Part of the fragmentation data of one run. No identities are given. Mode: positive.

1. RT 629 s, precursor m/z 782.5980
peaks = [(184.0740, 999), (184.1127, 25), (185.0769, 55)]

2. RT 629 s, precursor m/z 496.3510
peaks = [(357.1491, 456), (455.3173, 999), (457.2814, 455)]

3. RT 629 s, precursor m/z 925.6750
peaks = [(924.5418, 6), (925.5398, 16), (925.6420, 999), (925.7347, 26)]

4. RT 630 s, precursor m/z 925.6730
peaks = [(924.5350, 10), (925.5385, 19), (925.6428, 999), (925.7319, 26)]

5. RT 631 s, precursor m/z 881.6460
peaks = [(607.2540, 999)]

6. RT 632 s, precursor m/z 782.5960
peaks = [(184.0741, 999), (184.1125, 27), (185.0772, 60)]

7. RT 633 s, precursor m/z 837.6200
peaks = [(837.5023, 8), (837.5899, 999), (837.6788, 28)]

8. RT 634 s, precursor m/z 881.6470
peaks = [(607.2552, 999), (795.5657, 85), (799.5311, 220), (857.5555, 106)]

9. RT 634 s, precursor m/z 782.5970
peaks = [(184.0741, 999), (184.1129, 23), (185.0769, 60)]

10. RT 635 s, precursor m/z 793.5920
peaks = [(793.4808, 9), (793.5641, 999), (793.6516, 27)]

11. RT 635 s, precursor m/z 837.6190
peaks = [(837.5087, 10), (837.5901, 999), (837.6769, 24)]

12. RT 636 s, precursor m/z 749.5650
peaks = [(749.4576, 9), (749.5378, 999), (749.6220, 29)]

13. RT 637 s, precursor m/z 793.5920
peaks = [(337.2718, 999)]

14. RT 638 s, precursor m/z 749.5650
peaks = [(748.5883, 11), (749.4543, 8), (749.5380, 999), (749.6178, 30)]

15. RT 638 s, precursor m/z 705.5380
peaks = [(705.1319, 44), (705.4409, 9), (705.5123, 999), (705.5925, 31)]

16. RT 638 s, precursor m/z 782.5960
peaks = [(184.0743, 999), (184.1130, 21), (185.0768, 57), (741.4999, 20)]

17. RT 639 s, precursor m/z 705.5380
peaks = [(705.1332, 75), (705.3969, 5), (705.4351, 12), (705.5126, 999), (705.5903, 31)]

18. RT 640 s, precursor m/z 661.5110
peaks = [(607.3943, 999)]

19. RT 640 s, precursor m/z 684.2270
peaks = [(73.0469, 30), (89.0602, 43), (133.0862, 66), (177.1130, 33), (207.0340, 61), (221.0850, 236), (222.0862, 47), (281.0507, 106), (282.0526, 31), (295.1036, 91), (341.0178, 320), (342.0182, 112), (343.0166, 63), (355.0707, 423), (356.0714, 139), (357.0677, 107), (429.0889, 999), (430.0898, 423), (431.0875, 295), (432.0879, 61), (665.6271, 84), (666.6342, 51)]

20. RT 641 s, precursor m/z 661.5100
peaks = [(551.3285, 651), (607.3935, 999)]

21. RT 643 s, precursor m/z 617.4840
peaks = [(616.4532, 6), (617.1409, 12), (617.3896, 11), (617.4609, 999), (617.5340, 32)]

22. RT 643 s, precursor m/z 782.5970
peaks = [(184.0744, 999), (185.0771, 62), (741.4970, 34)]

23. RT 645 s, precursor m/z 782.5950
peaks = [(184.0741, 999), (185.0778, 67), (741.4975, 52), (742.5031, 25)]

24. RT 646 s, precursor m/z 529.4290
peaks = [(105.0018, 632), (487.2324, 999), (488.2403, 798)]

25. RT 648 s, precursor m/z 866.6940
peaks = [(641.5083, 644), (690.6349, 537), (708.6456, 999)]

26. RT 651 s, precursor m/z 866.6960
peaks = [(641.5082, 934), (708.6470, 999)]

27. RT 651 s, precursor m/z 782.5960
peaks = [(184.0742, 999), (185.0771, 61), (741.4990, 92), (742.5038, 45)]

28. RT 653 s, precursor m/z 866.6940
peaks = [(641.5091, 674), (690.6395, 543), (708.6478, 999)]

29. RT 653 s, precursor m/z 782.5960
peaks = [(184.0740, 999), (185.0765, 59), (741.4976, 93), (742.5000, 46)]

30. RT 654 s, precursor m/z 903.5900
peaks = [(591.2612, 202), (592.2645, 73), (593.2358, 51), (593.2715, 58), (594.2715, 74), (605.2385, 38), (606.2435, 66), (607.2545, 678), (608.2573, 313), (609.2454, 78), (609.2775, 121), (610.2737, 89), (623.2459, 107), (624.2529, 300), (625.2635, 999), (626.2667, 372), (627.2402, 52), (627.2758, 80), (804.5538, 72), (885.5493, 702), (886.5528, 461), (887.5554, 152)]

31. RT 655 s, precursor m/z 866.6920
peaks = [(641.5124, 952), (643.5267, 559), (690.6415, 624), (708.6478, 999)]

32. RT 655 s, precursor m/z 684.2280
peaks = [(147.0662, 36), (207.0318, 71), (221.0854, 211), (222.0871, 50), (223.0825, 26), (281.0514, 104), (282.0536, 31), (295.1039, 82), (296.1031, 29), (341.0183, 330), (342.0200, 97), (343.0164, 65), (355.0702, 409), (356.0696, 137), (357.0688, 82), (429.0895, 999), (430.0900, 430), (431.0876, 277), (432.0887, 64), (489.0560, 37), (665.6253, 66), (666.6359, 34)]

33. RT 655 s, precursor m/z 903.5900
peaks = [(565.2448, 36), (591.2585, 219), (592.2639, 74), (593.2465, 109), (594.2441, 47), (594.2806, 39), (606.2437, 73), (607.2543, 573), (608.2582, 273), (609.2709, 194), (610.2739, 77), (623.2486, 128), (624.2558, 266), (625.2641, 999), (626.2665, 335), (627.2756, 104), (804.5517, 53), (805.5554, 36), (821.5956, 48), (885.5490, 615), (886.5547, 448), (887.5546, 151)]

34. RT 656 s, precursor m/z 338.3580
peaks = [(256.2639, 999), (257.2669, 169), (298.3116, 30)]

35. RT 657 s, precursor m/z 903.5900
peaks = [(565.2441, 42), (591.2603, 169), (592.2605, 113), (593.2395, 76), (593.2749, 44), (594.2836, 56), (605.2432, 38), (606.2416, 52), (607.2542, 479), (608.2601, 207), (609.2704, 158), (610.2703, 72), (623.2538, 77), (624.2534, 284), (625.2630, 999), (626.2662, 418), (627.2726, 93), (804.5471, 53), (821.5983, 49), (885.5463, 604), (886.5558, 415), (887.5547, 175)]

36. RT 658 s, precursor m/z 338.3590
peaks = [(256.2640, 999), (257.2662, 176), (298.3110, 33)]

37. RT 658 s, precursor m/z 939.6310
peaks = [(938.5729, 19), (939.4719, 7), (939.5138, 18), (939.6008, 999), (939.6965, 21), (939.7581, 9)]

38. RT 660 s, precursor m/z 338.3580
peaks = [(83.0854, 28), (256.2642, 999), (257.2671, 145), (281.0495, 23), (298.3110, 54), (303.3050, 21), (321.3164, 22)]

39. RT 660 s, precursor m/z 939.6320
peaks = [(938.5720, 14), (939.5056, 15), (939.5994, 999), (939.6913, 31)]

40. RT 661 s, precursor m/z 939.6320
peaks = [(938.5647, 11), (939.5075, 13), (939.5994, 999), (939.6916, 32)]

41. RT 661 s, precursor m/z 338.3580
peaks = [(81.0697, 22), (83.0864, 23), (95.0873, 26), (109.1000, 20), (135.1202, 25), (256.2630, 999), (257.2670, 173), (258.2689, 21), (281.0493, 51), (298.3101, 82), (299.3159, 20), (301.0743, 20), (303.3022, 22)]

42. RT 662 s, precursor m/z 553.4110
peaks = [(263.1988, 50), (313.1807, 999), (314.1841, 185), (315.1783, 70)]

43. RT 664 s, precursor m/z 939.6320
peaks = [(553.3893, 999)]

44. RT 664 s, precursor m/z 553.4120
peaks = [(263.1985, 57), (313.1814, 999), (314.1843, 195), (315.1799, 57)]

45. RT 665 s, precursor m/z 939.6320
peaks = [(553.3920, 999)]

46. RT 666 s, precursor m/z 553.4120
peaks = [(263.1987, 61), (313.1813, 999), (314.1843, 188), (315.1803, 73)]

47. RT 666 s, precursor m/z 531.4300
peaks = [(57.0695, 41), (71.0858, 97), (73.0288, 98), (83.0861, 46), (85.1017, 138), (97.1017, 139), (105.0013, 999), (106.0043, 39), (106.9968, 39), (111.1174, 144), (123.0119, 206), (125.1333, 32), (169.1965, 60), (241.2147, 25), (273.1882, 138), (274.1909, 29), (291.1988, 150), (292.2022, 34), (345.2096, 452), (346.2123, 102), (347.2104, 32), (363.2187, 31)]

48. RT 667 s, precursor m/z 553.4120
peaks = [(263.1976, 59), (313.1813, 999), (313.2313, 21), (314.1849, 178), (315.1791, 71)]

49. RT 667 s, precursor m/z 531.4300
peaks = [(57.0702, 43), (69.0698, 25), (71.0864, 107), (73.0289, 100), (83.0862, 43), (85.1016, 130), (97.1018, 124), (105.0014, 999), (106.0040, 41), (106.9971, 39), (111.1177, 140), (113.1323, 23), (123.0122, 223), (169.1962, 53), (177.0229, 27), (241.2160, 26), (273.1894, 139), (291.1991, 144), (345.2099, 453), (346.2132, 97), (347.2118, 31), (363.2195, 25)]

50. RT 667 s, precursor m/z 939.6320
peaks = [(553.3892, 999)]

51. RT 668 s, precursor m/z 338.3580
peaks = [(69.0707, 174), (81.0710, 197), (83.0860, 391), (95.0861, 282), (97.1017, 447), (100.0764, 158), (109.1020, 244), (111.1176, 316), (114.0918, 249), (121.1014, 242), (123.1176, 186), (125.1328, 151), (128.1077, 205), (135.1174, 309), (142.1234, 173), (149.1332, 300), (163.1484, 162), (256.2643, 344), (303.3046, 904), (304.3079, 200), (321.3161, 999), (322.3187, 258)]

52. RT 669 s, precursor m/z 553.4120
peaks = [(263.1983, 54), (313.1810, 999), (314.1843, 199), (315.1801, 63)]

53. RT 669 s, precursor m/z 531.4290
peaks = [(57.0702, 38), (71.0860, 101), (73.0291, 101), (83.0853, 37), (85.1020, 146), (97.1019, 135), (99.1182, 32), (105.0012, 999), (106.0038, 44), (106.9969, 43), (111.1178, 142), (123.0120, 217), (125.1352, 36), (159.0070, 29), (169.1945, 75), (177.0211, 33), (273.1882, 176), (291.1990, 148), (292.2023, 32), (345.2097, 461), (346.2119, 105), (347.2085, 43)]

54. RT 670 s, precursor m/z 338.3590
peaks = [(69.0703, 179), (81.0706, 198), (83.0860, 390), (95.0861, 279), (97.1017, 484), (100.0763, 157), (109.1020, 252), (111.1176, 314), (114.0924, 256), (121.1020, 218), (123.1180, 166), (125.0969, 145), (125.1332, 151), (128.1078, 205), (135.1176, 329), (142.1230, 159), (149.1335, 265), (163.1478, 190), (303.3050, 793), (304.3081, 198), (321.3158, 999), (322.3193, 254)]

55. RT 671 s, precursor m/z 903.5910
peaks = [(577.2502, 42), (591.2620, 88), (592.2672, 56), (593.2402, 102), (593.2830, 33), (594.2795, 88), (606.2383, 37), (607.2551, 246), (608.2524, 82), (609.2695, 89), (610.2740, 35), (623.2499, 69), (624.2553, 181), (625.2651, 999), (626.2697, 424), (627.2733, 86), (871.5364, 35), (885.5508, 479), (886.5546, 313), (887.5580, 172), (888.5562, 51), (901.5463, 43)]

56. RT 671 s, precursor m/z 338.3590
peaks = [(69.0699, 166), (81.0706, 184), (83.0863, 396), (95.0862, 248), (97.1017, 480), (100.0765, 148), (109.1019, 234), (111.1172, 319), (114.0920, 237), (121.1016, 194), (123.1178, 198), (125.0971, 144), (128.1075, 214), (135.1174, 312), (142.1233, 154), (149.1331, 295), (163.1487, 196), (256.2639, 232), (303.3049, 787), (304.3082, 201), (321.3161, 999), (322.3193, 246)]

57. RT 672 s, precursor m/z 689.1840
peaks = [(356.0695, 280), (357.0674, 703), (358.0652, 259), (359.0659, 284), (429.0898, 478), (430.0888, 480), (431.0881, 999), (432.0901, 732), (433.0767, 281), (433.0919, 784), (434.0870, 347)]

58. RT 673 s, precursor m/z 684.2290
peaks = [(147.0670, 36), (207.0327, 62), (221.0842, 228), (222.0861, 54), (223.0822, 29), (281.0508, 112), (282.0510, 30), (295.1033, 88), (341.0173, 325), (342.0170, 102), (343.0165, 65), (355.0695, 439), (356.0704, 149), (357.0685, 95), (400.9844, 29), (429.0885, 999), (430.0897, 425), (431.0866, 268), (432.0865, 68), (489.0550, 35), (665.6246, 46), (666.6356, 35)]

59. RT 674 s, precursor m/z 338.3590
peaks = [(69.0697, 187), (81.0702, 214), (83.0862, 402), (95.0860, 237), (97.1021, 534), (100.0763, 147), (109.1010, 246), (111.1172, 317), (114.0916, 275), (121.1020, 241), (123.1182, 173), (125.0958, 174), (128.1075, 198), (135.1179, 356), (142.1229, 162), (149.1333, 292), (163.1478, 216), (256.2637, 706), (303.3046, 865), (304.3084, 219), (321.3153, 999), (322.3181, 249)]

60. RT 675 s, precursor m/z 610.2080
peaks = [(147.0660, 32), (221.0839, 231), (222.0849, 48), (266.9984, 35), (281.0512, 181), (282.0518, 46), (283.0482, 25), (355.0700, 999), (356.0707, 348), (357.0677, 229), (358.0687, 42), (371.1018, 40), (400.9836, 42), (415.0365, 72), (416.0363, 25), (489.0555, 37), (577.1256, 25)]

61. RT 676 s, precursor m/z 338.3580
peaks = [(69.0706, 199), (81.0706, 193), (83.0862, 435), (95.0860, 285), (97.1015, 428), (100.0756, 171), (109.1018, 266), (111.1175, 279), (114.0923, 243), (121.1017, 203), (123.1178, 160), (128.1074, 247), (135.1174, 331), (142.1228, 146), (149.1342, 250), (163.1494, 230), (226.2155, 139), (256.2633, 740), (303.3047, 831), (304.3085, 239), (321.3153, 999), (322.3178, 256)]

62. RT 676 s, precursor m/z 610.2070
peaks = [(147.0660, 41), (221.0844, 209), (222.0850, 49), (223.0835, 29), (266.9988, 31), (281.0509, 163), (282.0527, 49), (283.0500, 31), (355.0703, 999), (356.0706, 347), (357.0682, 206), (358.0682, 51), (371.0999, 44), (400.9840, 36), (415.0355, 69), (416.0367, 32), (417.0331, 21), (489.0569, 47), (577.1225, 23)]

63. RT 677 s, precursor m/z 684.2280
peaks = [(147.0663, 30), (207.0333, 65), (221.0846, 261), (222.0854, 46), (281.0514, 100), (282.0527, 27), (295.1038, 77), (341.0183, 327), (342.0188, 103), (343.0156, 67), (355.0705, 423), (356.0712, 161), (357.0688, 101), (400.9869, 27), (429.0888, 999), (430.0898, 455), (431.0873, 265), (432.0878, 70), (445.1183, 25), (489.0538, 32), (665.6281, 44), (666.6353, 27)]

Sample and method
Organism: Camellia sinensis
Material: green tea
Dataset: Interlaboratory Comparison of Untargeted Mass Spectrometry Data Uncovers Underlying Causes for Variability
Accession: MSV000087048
